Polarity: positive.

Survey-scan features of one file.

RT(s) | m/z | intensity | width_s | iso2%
792 | 103.961 | 6.1e0 | 5 | -
793 | 101.072 | 3.7e1 | 12 | -
793 | 114.025 | 9.2e0 | 4 | -
794 | 139.992 | 5.6e1 | 9 | -
794 | 100.012 | 1.9e1 | 5 | -
794 | 100.510 | 7.2e1 | 18 | -
794 | 225.998 | 8.1e0 | 5 | -
795 | 195.992 | 3.9e1 | 8 | -
795 | 101.010 | 1.3e1 | 7 | -
796 | 137.968 | 1.6e1 | 5 | -
796 | 154.971 | 6.1e1 | 6 | -
797 | 101.509 | 1.0e1 | 4 | -
797 | 146.984 | 9.5e0 | 6 | -
797 | 108.964 | 8.1e0 | 6 | -
797 | 128.958 | 9.1e0 | 3 | -
797 | 159.979 | 9.1e0 | 4 | -
798 | 102.032 | 9.7e0 | 12 | -
798 | 126.968 | 1.6e1 | 5 | -
799 | 140.997 | 4.9e1 | 8 | -
799 | 354.945 | 1.0e1 | 4 | -
799 | 141.963 | 9.4e1 | 5 | -
799 | 113.964 | 2.5e1 | 5 | -
799 | 125.973 | 2.4e1 | 4 | -
800 | 110.019 | 7.9e1 | 23 | -
800 | 241.903 | 2.3e1 | 6 | -
800 | 140.957 | 2.1e1 | 8 | -
800 | 284.909 | 2.4e1 | 7 | -
800 | 109.517 | 8.2e0 | 8 | -
801 | 129.041 | 7.1e0 | 3 | -
802 | 100.013 | 2.2e1 | 4 | -
802 | 108.021 | 1.3e1 | 3 | -
803 | 154.975 | 7.5e1 | 5 | -
803 | 139.039 | 7.5e0 | 4 | -
804 | 606.602 | 5.1e0 | 5 | -
805 | 195.999 | 4.1e1 | 7 | -
805 | 144.983 | 2.4e1 | 5 | -
805 | 101.509 | 1.9e1 | 6 | -
806 | 284.899 | 2.2e1 | 4 | -
806 | 511.535 | 4.1e0 | 6 | -
806 | 115.968 | 1.2e1 | 5 | -
806 | 151.975 | 1.2e1 | 4 | -
806 | 592.621 | 9.0e0 | 4 | -
807 | 143.966 | 6.4e1 | 8 | -
807 | 187.971 | 1.0e1 | 4 | -
807 | 113.512 | 5.1e0 | 5 | -
807 | 158.019 | 4.9e0 | 4 | -
808 | 141.963 | 8.6e1 | 4 | -
808 | 142.996 | 2.9e1 | 4 | -
808 | 582.586 | 8.7e0 | 5 | -
809 | 128.950 | 1.0e1 | 5 | -
810 | 158.967 | 6.0e1 | 11 | -
810 | 151.987 | 1.2e1 | 6 | -
811 | 113.963 | 1.9e1 | 4 | -
811 | 110.518 | 1.1e1 | 5 | -
811 | 140.956 | 2.1e1 | 5 | -
812 | 143.963 | 7.5e1 | 8 | -
812 | 113.016 | 4.1e1 | 4 | -
812 | 185.998 | 1.5e1 | 4 | -
812 | 160.997 | 9.7e0 | 3 | -
813 | 109.516 | 6.1e0 | 6 | -
813 | 538.518 | 1.3e1 | 5 | -
814 | 101.015 | 1.1e1 | 3 | -
814 | 110.020 | 6.4e1 | 3 | -
815 | 112.517 | 4.9e1 | 9 | -
815 | 154.967 | 4.6e1 | 5 | -
815 | 100.015 | 2.3e1 | 11 | -
816 | 893.482 | 1.6e1 | 5 | -
817 | 224.997 | 3.1e1 | 5 | -
817 | 243.885 | 2.9e1 | 5 | -
817 | 242.876 | 1.2e1 | 9 | -
817 | 593.643 | 6.6e0 | 4 | -
817 | 154.974 | 6.2e1 | 6 | -
818 | 119.060 | 8.1e0 | 4 | -
818 | 183.965 | 2.2e1 | 7 | -
818 | 464.738 | 6.2e0 | 5 | -
819 | 169.967 | 5.1e0 | 4 | -
819 | 100.509 | 6.7e1 | 12 | -
819 | 140.953 | 1.9e1 | 5 | -
819 | 618.586 | 1.0e1 | 9 | -
820 | 101.507 | 9.1e0 | 4 | -
820 | 139.991 | 6.8e1 | 4 | -
820 | 476.438 | 6.1e0 | 6 | -
821 | 140.999 | 5.3e1 | 8 | -
821 | 529.382 | 1.2e1 | 3 | -
821 | 112.961 | 7.1e0 | 5 | -
822 | 110.942 | 8.6e0 | 6 | -
822 | 102.030 | 6.4e0 | 6 | -
822 | 662.650 | 7.1e0 | 4 | -
823 | 149.988 | 1.1e1 | 5 | -
823 | 113.970 | 2.1e1 | 8 | -
823 | 100.017 | 1.8e1 | 3 | -
823 | 137.973 | 1.4e1 | 3 | -
823 | 473.355 | 1.0e1 | 4 | -
824 | 111.523 | 8.9e1 | 22 | -
824 | 604.600 | 1.1e1 | 4 | -
824 | 426.415 | 7.1e0 | 4 | -
824 | 110.020 | 6.7e1 | 12 | -
824 | 112.520 | 5.1e1 | 10 | -
824 | 576.526 | 1.2e1 | 5 | -
824 | 590.570 | 1.0e1 | 4 | -
825 | 139.991 | 5.8e1 | 5 | -
825 | 143.965 | 8.0e1 | 11 | -
825 | 113.015 | 4.1e1 | 6 | -
825 | 440.401 | 1.1e1 | 4 | -
827 | 108.961 | 4.1e0 | 7 | -
828 | 141.004 | 4.5e1 | 5 | -
828 | 141.965 | 7.9e1 | 11 | -
828 | 154.973 | 5.5e1 | 12 | -
829 | 139.035 | 9.1e0 | 5 | -
829 | 101.072 | 4.2e1 | 13 | -
829 | 178.984 | 1.2e1 | 3 | -
829 | 110.513 | 8.1e0 | 7 | -
830 | 145.956 | 2.8e1 | 4 | -
830 | 443.336 | 1.7e1 | 4 | -
830 | 146.986 | 1.6e1 | 4 | -
830 | 155.969 | 1.1e1 | 3 | -
831 | 137.975 | 9.1e0 | 5 | -
832 | 243.892 | 3.6e1 | 4 | -
832 | 796.546 | 1.5e1 | 4 | -
832 | 111.523 | 8.3e1 | 7 | -
832 | 110.020 | 5.9e1 | 4 | -
832 | 101.508 | 1.4e1 | 12 | -
832 | 114.017 | 1.4e1 | 5 | -
833 | 145.961 | 3.2e1 | 3 | -
834 | 243.883 | 2.7e1 | 3 | -
835 | 101.069 | 3.5e1 | 3 | -
835 | 100.027 | 9.1e0 | 5 | -
836 | 101.011 | 1.0e1 | 6 | -
836 | 100.510 | 7.2e1 | 40 | -
836 | 113.017 | 4.9e1 | 10 | -
836 | 565.562 | 7.2e0 | 4 | -
837 | 449.371 | 8.8e0 | 7 | -
837 | 142.994 | 2.3e1 | 8 | -
837 | 389.815 | 1.0e1 | 4 | -
837 | 355.952 | 6.1e0 | 5 | -
837 | 130.959 | 5.1e0 | 5 | -
838 | 110.019 | 7.5e1 | 15 | -
838 | 139.990 | 6.6e1 | 4 | -
838 | 224.988 | 2.6e1 | 7 | -
838 | 156.992 | 1.2e1 | 5 | -
838 | 115.958 | 1.1e1 | 4 | -
839 | 101.075 | 4.0e1 | 6 | -
839 | 100.010 | 1.9e1 | 3 | -
839 | 102.032 | 1.1e1 | 3 | -
839 | 313.914 | 2.1e1 | 4 | -
839 | 839.557 | 8.1e0 | 4 | -
840 | 113.018 | 4.9e1 | 7 | -
840 | 140.953 | 1.4e1 | 2 | -
841 | 494.439 | 1.4e1 | 5 | -
841 | 186.980 | 8.9e1 | 8 | -
842 | 592.588 | 1.5e1 | 4 | -
842 | 119.015 | 9.1e0 | 4 | -
843 | 139.988 | 5.8e1 | 6 | -
843 | 101.509 | 1.3e1 | 4 | -
843 | 576.502 | 1.4e1 | 4 | -
843 | 101.013 | 1.3e1 | 4 | -
844 | 101.074 | 3.7e1 | 4 | -
844 | 183.956 | 1.5e1 | 3 | -
844 | 172.972 | 1.0e1 | 4 | -
844 | 143.963 | 8.4e1 | 11 | -
844 | 566.561 | 2.3e1 | 4 | -
844 | 125.976 | 1.6e1 | 4 | -
844 | 115.968 | 1.5e1 | 4 | -
846 | 110.522 | 1.0e1 | 8 | -
847 | 586.530 | 2.2e1 | 3 | -
847 | 102.034 | 8.8e0 | 4 | -
848 | 487.384 | 2.5e1 | 7 | -
848 | 606.565 | 1.8e1 | 3 | -
849 | 101.072 | 3.9e1 | 9 | -
849 | 139.994 | 6.0e1 | 7 | -
849 | 144.986 | 2.5e1 | 4 | -
849 | 596.584 | 1.4e1 | 5 | -
849 | 137.960 | 9.6e0 | 3 | -
851 | 243.890 | 4.2e1 | 5 | -
851 | 158.962 | 3.2e1 | 3 | -
851 | 272.886 | 1.3e1 | 5 | -
851 | 112.520 | 5.1e1 | 13 | -
852 | 113.018 | 4.7e1 | 9 | -
852 | 562.541 | 1.8e1 | 4 | -
853 | 196.000 | 3.3e1 | 4 | -
853 | 550.518 | 3.0e1 | 4 | -
853 | 100.011 | 1.9e1 | 5 | -
853 | 188.974 | 1.8e1 | 6 | -
853 | 145.003 | 1.2e1 | 6 | -
853 | 144.974 | 1.5e1 | 3 | -
853 | 114.017 | 1.3e1 | 4 | -
854 | 139.989 | 6.4e1 | 5 | -
854 | 111.523 | 9.0e1 | 29 | -
854 | 115.972 | 1.5e1 | 5 | -
855 | 636.633 | 2.2e1 | 8 | -
855 | 578.559 | 3.4e1 | 8 | -
855 | 602.553 | 1.6e1 | 3 | -
855 | 481.475 | 1.2e1 | 4 | -
856 | 734.445 | 4.1e1 | 4 | -
856 | 562.520 | 3.0e1 | 4 | -
856 | 142.995 | 2.8e1 | 7 | -
857 | 399.297 | 3.2e1 | 5 | -
857 | 621.609 | 1.7e1 | 3 | -
857 | 384.665 | 6.1e0 | 5 | -
857 | 286.922 | 2.0e1 | 4 | -
